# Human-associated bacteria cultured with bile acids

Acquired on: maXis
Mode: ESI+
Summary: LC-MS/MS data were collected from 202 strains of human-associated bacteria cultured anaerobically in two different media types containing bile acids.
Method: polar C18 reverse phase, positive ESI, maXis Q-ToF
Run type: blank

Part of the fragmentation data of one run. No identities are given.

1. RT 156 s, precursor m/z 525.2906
158.9896|14  185.9257|15
244.9781|13  250.9416|15
393.8273|19  394.1928|15
412.9928|13  461.2742|13
487.0143|14  525.2921|100

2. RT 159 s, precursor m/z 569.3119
136.0736|13  182.0345|10
219.1521|12  224.9291|16
314.1376|11  338.1240|12
344.9608|12  370.8600|14
449.8849|15  569.3164|100

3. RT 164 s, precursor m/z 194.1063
84.9623|11  105.9542|11
107.0511|34  108.0508|10
133.0181|10  133.9653|12
135.0452|100  136.0446|13
147.0820|13  162.0758|10

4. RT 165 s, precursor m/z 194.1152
100.9942|7  107.0496|63
110.9900|6  135.0437|100
136.0484|6  147.0789|8
148.9533|5  150.0447|7
161.9574|6  188.9259|13

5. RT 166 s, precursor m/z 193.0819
103.0524|14  103.9755|7
105.0735|7  107.0490|27
135.0446|100  147.0384|8
148.0843|7  168.9521|8
188.9264|9  189.9229|8

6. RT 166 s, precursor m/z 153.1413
90.9052|7  90.9472|8
92.9049|13  95.0472|7
98.0625|13  110.0327|9
120.0696|11  128.0191|9
141.0200|5  153.1401|100

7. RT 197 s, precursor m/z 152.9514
84.9370|62  84.9609|46
98.0619|100  109.9548|29
110.0410|87  113.9644|42
124.9917|49  131.9213|53

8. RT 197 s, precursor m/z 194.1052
79.0423|6  84.9591|7
105.0712|18  107.0495|42
123.0452|6  135.0447|100
136.0724|8  152.0988|6
175.0030|8  176.9368|7

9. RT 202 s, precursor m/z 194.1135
84.9610|10  97.9925|8
105.0687|8  107.0488|34
107.9416|8  130.9355|9
135.0441|100  151.0113|7
171.9614|10  194.1157|24

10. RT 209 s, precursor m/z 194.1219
77.0376|10  92.8992|6
105.0696|11  107.0486|59
108.0533|5  125.0110|7
135.0438|100  150.0285|8
167.0846|6  168.9203|8

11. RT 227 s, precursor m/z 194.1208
78.0482|7  80.9942|9
90.9035|10  107.0507|66
108.0506|13  135.0431|100
136.0487|19  156.0379|8
162.9014|7  194.1212|7

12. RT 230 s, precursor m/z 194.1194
98.0937|5  107.0486|24
109.9607|4  130.8904|4
132.0047|5  135.0436|100
141.9619|6  147.0125|5
149.0845|6  168.9286|5

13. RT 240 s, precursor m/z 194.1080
83.9802|8  107.0483|32
123.0204|8  131.9232|7
135.0442|100  136.0421|7
140.9534|11  160.9205|8
175.0402|7  176.1128|7

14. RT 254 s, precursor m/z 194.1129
107.0483|28  108.0524|12
128.9640|5  133.0729|7
135.0450|100  136.0504|6
149.0497|7  157.9539|5
170.0051|6  191.9581|5

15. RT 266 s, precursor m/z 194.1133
84.9587|4  102.9699|4
105.0463|5  105.0687|10
106.9839|5  107.0504|45
108.0546|5  128.9505|4
135.0445|100  192.1408|6

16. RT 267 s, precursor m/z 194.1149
81.0335|11  84.9601|11
98.9883|10  103.0569|11
107.0506|83  116.0000|10
135.0443|100  136.0770|9
140.0721|11  150.0806|14

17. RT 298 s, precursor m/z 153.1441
84.9607|62  88.9506|84
96.0829|56  111.0951|89
116.0037|95  125.1096|100

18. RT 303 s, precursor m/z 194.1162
77.0401|6  83.9743|5
93.9722|5  98.9812|9
107.0495|40  107.0796|5
117.9381|6  124.1156|6
135.0443|100  194.1172|12

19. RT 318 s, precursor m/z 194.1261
91.0521|6  107.0495|58
111.0265|7  123.9686|6
126.9690|5  135.0427|100
136.0440|5  137.0529|5
169.1353|6  184.0036|5

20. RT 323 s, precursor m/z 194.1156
79.0554|8  87.9929|6
91.0543|13  97.9908|5
105.0709|4  107.0490|60
135.0445|100  136.0476|6
149.9867|7  151.0853|5

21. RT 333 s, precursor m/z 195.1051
77.0417|5  84.9600|4
91.0541|5  95.0491|15
107.0485|36  121.0290|12
122.0276|5  135.0444|100
136.0447|5  152.9465|4

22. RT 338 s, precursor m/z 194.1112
80.0558|4  85.9431|5
95.0506|17  105.0330|5
107.0492|40  121.0280|5
135.0444|100  149.0621|5
176.8751|5  192.0983|5

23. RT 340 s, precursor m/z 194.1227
99.0031|5  102.9480|5
107.0484|44  121.0685|7
133.0649|5  135.0439|100
136.0490|21  137.1063|5
167.0743|5  183.9114|5

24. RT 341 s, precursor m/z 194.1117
95.0490|7  105.0444|6
107.0482|33  118.0615|6
123.0652|7  131.9568|11
135.0444|100  136.0468|10
144.9803|6  155.0866|7

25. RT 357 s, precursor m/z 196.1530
91.0520|8  107.0487|31
108.0498|7  132.9288|4
135.0450|100  136.0494|17
179.0863|7  194.1202|8

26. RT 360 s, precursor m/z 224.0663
96.9393|13  97.9641|10
98.9864|12  120.9423|13
121.0600|11  190.9998|43
193.7784|10  207.0304|100
209.0101|20  221.0513|11

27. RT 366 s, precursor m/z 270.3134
135.0006|12  145.0291|12
181.0825|13  186.2213|51
187.2200|12  209.8987|12
230.2563|12  241.0910|22
245.0538|11  270.3172|100

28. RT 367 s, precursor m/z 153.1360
98.0585|7  123.0966|6
125.1096|14  137.1009|7
153.1391|100

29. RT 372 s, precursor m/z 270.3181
82.9452|8  95.0872|8
100.1126|6  102.1264|6
129.0685|8  137.0294|7
186.2214|51  250.1779|5
268.1479|6  270.3160|100

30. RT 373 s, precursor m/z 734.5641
86.0961|12  174.9512|8
184.0716|100  185.0779|17
200.9485|11  216.9335|9
264.9317|13  282.2900|9
304.9403|10  348.9110|9

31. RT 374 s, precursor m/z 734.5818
86.0968|12  128.9546|19
168.9602|11  184.0728|100
346.9041|15  472.8923|10
597.0745|11  614.0681|11
661.1726|12  720.8248|11

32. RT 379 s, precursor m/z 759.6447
83.0604|4  86.0964|4
125.0016|14  146.9816|11
184.0735|100  226.9531|8
275.2535|4  484.7403|4
500.8778|6  574.5006|6

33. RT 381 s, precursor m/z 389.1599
91.0542|26  211.0236|64
212.0225|21  229.0350|42
230.0335|19  247.0460|100
248.0483|18  287.0557|36
305.0682|41  323.0761|30

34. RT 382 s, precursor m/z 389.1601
91.0555|26  211.0264|24
229.0342|36  230.0424|14
231.0344|19  247.0436|100
269.0490|18  287.0512|19
323.0781|42  325.0776|15

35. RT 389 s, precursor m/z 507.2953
128.9524|17  147.9279|7
171.0597|7  237.0957|8
238.1205|10  242.8481|8
346.1860|10  404.2500|6
432.2946|7  507.2929|100

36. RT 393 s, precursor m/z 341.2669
77.0038|6  80.9464|5
93.0738|11  121.1019|7
125.0007|6  128.1064|5
227.0298|5  296.1487|5
339.2529|7  341.2653|100

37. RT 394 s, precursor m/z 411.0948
145.1016|7  184.0695|9
184.8980|10  199.1243|5
264.2665|6  301.0728|5
365.1534|6  374.3146|6
409.2814|6  411.0938|100

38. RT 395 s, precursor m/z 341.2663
85.0667|4  95.0875|5
109.1014|5  125.0963|5
149.1325|5  245.0768|4
285.2206|6  326.1823|6
339.3382|3  341.2645|100

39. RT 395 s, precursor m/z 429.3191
90.9764|10  158.9643|18
184.8873|2  226.9523|7
231.0952|2  291.0580|2
295.1071|2  326.1774|2
389.2044|2  429.3173|100

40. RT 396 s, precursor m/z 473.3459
119.9496|4  140.0636|4
166.9408|4  200.9574|14
235.1803|5  290.9957|5
311.2157|4  360.2286|4
471.3107|5  473.3430|100

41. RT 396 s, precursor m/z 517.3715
128.9547|9  217.1056|9
224.8771|9  264.9230|9
435.2509|8  459.3468|7
468.2046|8  475.1163|7
515.3668|7  517.3744|100

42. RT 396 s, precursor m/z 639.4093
90.9785|14  174.9544|9
226.9488|11  242.8443|8
341.2645|8  346.7791|9
363.9247|8  378.9187|9
470.8412|8  639.4179|100

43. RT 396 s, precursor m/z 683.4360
218.9176|12  294.8596|12
320.8624|9  330.8314|8
345.2393|8  345.7732|10
352.7995|10  499.1587|8
597.3397|9  683.4336|100

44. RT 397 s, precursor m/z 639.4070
168.8942|5  200.9526|9
264.2707|6  339.1878|6
353.8445|6  378.9187|6
475.1270|6  569.4750|6
637.1055|11  639.4069|100

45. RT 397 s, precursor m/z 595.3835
82.9469|7  184.8890|16
200.9526|10  204.0904|8
240.9573|11  252.8760|26
320.8755|13  578.5147|7
592.8565|7  595.3796|100

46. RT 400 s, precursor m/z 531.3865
90.9770|3  128.9526|2
200.9505|2  268.9576|3
269.1109|3  384.7697|2
423.1642|3  497.3167|3
529.3638|3  531.3837|100

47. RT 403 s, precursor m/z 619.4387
125.9920|8  352.9434|10
371.9751|8  455.9884|8
475.9947|11  477.9951|11
540.0032|56  541.0059|8
558.0228|16  619.4369|100

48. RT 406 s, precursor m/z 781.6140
146.9808|42  174.9524|21
184.0723|100  200.9529|20
378.9117|37  598.5504|72
599.5603|42  600.5027|19
722.5593|39  723.5414|24

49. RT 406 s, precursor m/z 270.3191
85.1005|8  115.0743|5
121.1025|5  184.2003|6
186.2240|25  187.2256|3
214.1353|6  234.2369|5
265.0735|3  270.3163|100

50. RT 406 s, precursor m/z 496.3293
90.9772|35  158.9652|86
177.0623|13  226.9538|100
266.9996|12  435.2489|13
493.2216|21  493.3406|16
494.3222|11  496.3307|87

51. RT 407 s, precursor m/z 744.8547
124.9991|9  184.0735|93
193.1964|9  200.9543|100
336.9284|52  405.1059|9
558.4900|22  560.4944|17
605.5511|12  682.4811|20

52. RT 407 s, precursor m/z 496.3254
90.9776|42  158.9647|100
184.8916|12  226.9519|84
243.8504|10  346.7883|9
475.2770|6  479.3096|7
494.3284|7  496.3256|60

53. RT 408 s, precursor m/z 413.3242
95.0485|7  133.0617|7
136.0828|9  156.9627|7
184.8843|7  245.0791|9
264.1347|11  386.7910|9
411.3069|7  413.3228|100

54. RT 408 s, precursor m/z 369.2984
81.0712|8  111.0797|6
123.1139|6  177.0932|6
184.0734|6  184.8882|22
211.0953|6  264.2672|8
334.2800|7  369.3011|100

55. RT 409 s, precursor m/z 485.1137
125.0597|5  227.0729|5
228.2322|5  232.1395|5
359.0236|5  385.1808|5
385.2274|5  437.2506|7
482.8001|5  485.1118|100

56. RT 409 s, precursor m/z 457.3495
111.1194|3  128.9549|3
184.8889|17  238.9562|3
252.8791|9  272.9122|3
286.9925|2  373.2049|4
455.3236|5  457.3487|100

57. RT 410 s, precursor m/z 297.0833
90.9768|90  184.8896|18
225.0403|23  248.9884|25
265.0209|27  267.0002|44
267.9972|17  281.0538|92
283.0279|100  284.0309|18

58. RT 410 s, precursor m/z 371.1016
91.0569|18  265.0228|15
267.0023|38  281.0541|15
285.0127|44  286.0095|15
299.0585|56  368.4247|31
369.2679|34  369.2963|100

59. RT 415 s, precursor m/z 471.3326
90.9796|7  125.9808|7
128.9536|7  135.0021|7
185.8867|6  200.9537|40
272.1471|6  338.9142|6
469.3466|12  471.3291|100

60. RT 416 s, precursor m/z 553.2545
90.9750|6  97.0751|6
109.1037|6  184.8886|14
221.1084|6  226.9506|16
237.1697|5  550.6300|16
551.6313|9  553.2582|100

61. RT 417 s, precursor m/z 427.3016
90.9769|100  158.9647|83
159.0506|7  184.8858|10
185.8931|9  226.9525|29
315.1350|7  396.3990|8
425.2909|53  427.3039|100

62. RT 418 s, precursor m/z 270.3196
100.0755|5  102.1303|5
158.1535|4  167.9938|4
184.2011|5  186.2230|100
187.2313|13  190.0483|6
223.0362|5  250.3008|4

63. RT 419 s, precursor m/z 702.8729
86.0978|5  90.9766|6
158.9645|11  184.0743|100
185.0792|6  226.9517|48
362.9286|8  559.4893|3
565.5569|4  700.6521|3

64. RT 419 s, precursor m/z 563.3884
90.9758|33  123.0401|6
158.9655|100  226.9515|93
413.0886|6  559.3903|7
560.3730|9  561.3848|11
561.4393|8  563.3936|32

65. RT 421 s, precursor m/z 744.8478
90.9734|6  184.0742|58
200.9515|100  226.9536|17
336.9264|53  404.9197|10
472.9096|9  558.4861|12
605.5524|13  674.6088|10

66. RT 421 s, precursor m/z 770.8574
90.9750|5  146.9810|5
158.9634|13  184.0766|9
226.9512|100  294.8662|4
362.9304|16  430.9144|16
633.5921|4  662.8666|5

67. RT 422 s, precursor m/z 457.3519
120.9858|4  159.1129|3
179.1033|3  184.8870|17
305.2835|4  361.2881|4
376.2355|3  455.2779|7
455.3374|4  457.3505|100
